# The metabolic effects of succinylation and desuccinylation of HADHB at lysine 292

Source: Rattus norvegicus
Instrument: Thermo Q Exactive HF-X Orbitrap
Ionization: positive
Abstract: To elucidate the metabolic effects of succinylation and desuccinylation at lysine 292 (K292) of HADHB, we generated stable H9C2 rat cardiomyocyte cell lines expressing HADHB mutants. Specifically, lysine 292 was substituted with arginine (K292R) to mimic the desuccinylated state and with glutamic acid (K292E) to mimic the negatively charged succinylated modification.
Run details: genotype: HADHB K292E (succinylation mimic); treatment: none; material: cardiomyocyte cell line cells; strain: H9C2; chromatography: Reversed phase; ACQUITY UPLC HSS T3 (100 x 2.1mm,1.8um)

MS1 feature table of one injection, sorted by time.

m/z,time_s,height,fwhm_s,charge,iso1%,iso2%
356.2639,249,1.6e6,6,-,-,-
587.6372,249,1.6e6,5,3,122,-
326.2163,249,1.5e6,4,-,-,-
355.1302,249,1.3e6,4,-,-,-
284.0568,249,1.2e6,3,-,-,-
389.2123,249,1.2e6,4,-,-,-
832.9391,249,1.1e6,8,-,-,-
327.0843,249,9.6e5,4,-,-,-
630.8499,249,9.5e5,4,-,-,-
241.2029,249,9.0e5,8,-,-,-
171.1015,250,1.9e6,12,-,-,-
709.6422,250,1.6e6,6,-,-,-
179.1065,250,1.6e6,10,-,-,-
361.2192,250,1.4e6,4,-,-,-
255.1584,250,1.3e6,21,-,-,-
410.1419,251,2.3e6,4,-,-,-
137.0961,251,1.7e6,18,-,-,-
731.3980,251,1.5e6,6,-,-,-
178.1026,251,1.5e6,5,-,-,-
772.9220,251,1.2e6,4,-,-,-
779.5134,251,1.1e6,6,-,-,-
677.3621,251,1.1e6,4,-,-,-
570.5252,251,1.0e6,6,-,-,-
364.2236,251,9.8e5,5,-,-,-
313.1619,252,2.9e6,10,-,-,-
264.0469,252,2.8e6,7,-,-,-
835.1496,252,2.1e6,6,-,-,-
140.0684,252,1.9e6,10,-,-,-
248.0763,252,1.7e6,7,-,-,-
266.0482,252,1.5e6,7,-,-,-
262.2370,252,1.3e6,5,-,-,-
172.0390,252,1.3e6,6,-,-,-
456.1279,252,6.1e6,7,1,25,-
488.1532,252,5.2e6,4,-,-,-
110.0651,252,2.1e6,6,-,-,-
835.4194,252,1.8e6,7,-,-,-
146.0603,252,1.2e6,4,-,-,-
562.8001,252,1.2e6,8,-,-,-
562.5492,252,9.9e5,3,2,68,-
166.0322,252,9.8e5,3,-,-,-
142.0262,252,9.2e5,21,-,-,-
128.0756,252,9.0e5,4,-,-,-
889.8995,253,3.9e6,4,2,93,-
714.7214,253,1.7e6,10,-,-,-
576.2054,253,1.3e6,4,-,-,-
180.1592,254,7.4e6,16,1,11,-
234.2068,254,3.1e6,7,-,-,-
186.1180,254,2.6e6,11,-,-,-
659.7471,254,1.6e6,10,-,-,-
363.2277,254,1.3e6,7,-,-,-
201.0887,254,1.2e6,18,-,-,-
216.1957,254,1.2e6,6,-,-,-
199.0948,254,9.2e5,24,-,-,-
89.0601,255,2.5e6,37,-,-,-
192.1025,255,2.1e6,4,-,-,-
318.1709,255,1.7e6,9,-,-,-
544.1435,255,2.8e6,5,1,26,-
659.6715,255,1.1e6,4,-,-,-
290.1429,256,9.5e6,5,1,17,-
238.0899,256,9.3e6,5,-,-,-
400.2913,256,1.8e6,5,-,-,-
304.1574,257,4.9e6,5,-,-,-
278.9889,257,1.8e6,6,-,-,-
659.8250,257,1.5e6,13,-,-,-
370.2430,257,1.0e6,3,-,-,-
792.4264,258,4.1e6,7,-,-,-
792.6312,258,2.9e6,7,-,-,-
659.8991,258,1.7e6,5,-,-,-
433.2405,258,1.5e6,4,-,-,-
710.2210,258,1.3e6,13,-,-,-
119.0492,258,1.2e6,5,-,-,-
183.1381,258,9.1e5,16,-,-,-
933.2908,258,2.1e6,9,-,-,-
792.2252,258,1.8e6,5,-,-,-
792.8248,259,3.4e6,5,-,-,-
225.0423,259,2.8e6,4,-,-,-
793.0225,259,1.8e6,7,-,-,-
714.8036,259,1.6e6,4,-,-,-
714.8857,259,1.0e6,8,-,-,-
213.9827,259,9.1e5,26,-,-,-
792.6208,260,4.8e6,5,-,-,-
257.1362,260,1.3e6,7,-,-,-
83.0550,260,9.4e5,7,-,-,-
305.2218,261,2.3e6,7,-,-,-
150.0913,261,1.0e6,7,-,-,-
83.0660,261,1.3e6,11,-,-,-
209.0380,262,1.7e6,4,-,-,-
80.0500,263,9.1e6,26,-,-,-
793.5422,263,2.8e6,6,-,-,-
216.1599,263,2.3e6,5,-,-,-
448.2115,263,2.1e6,11,-,-,-
637.3659,263,1.9e6,7,2,77,-
127.1117,263,1.7e6,10,-,-,-
524.1740,263,1.2e6,5,-,-,-
444.3146,263,1.0e6,4,-,-,-
477.2641,264,1.9e6,5,-,-,-
198.1485,264,1.9e6,4,-,-,-
910.9179,264,1.6e6,3,2,109,-
337.1242,264,1.4e6,4,-,-,-
834.2518,264,1.2e6,5,-,-,-
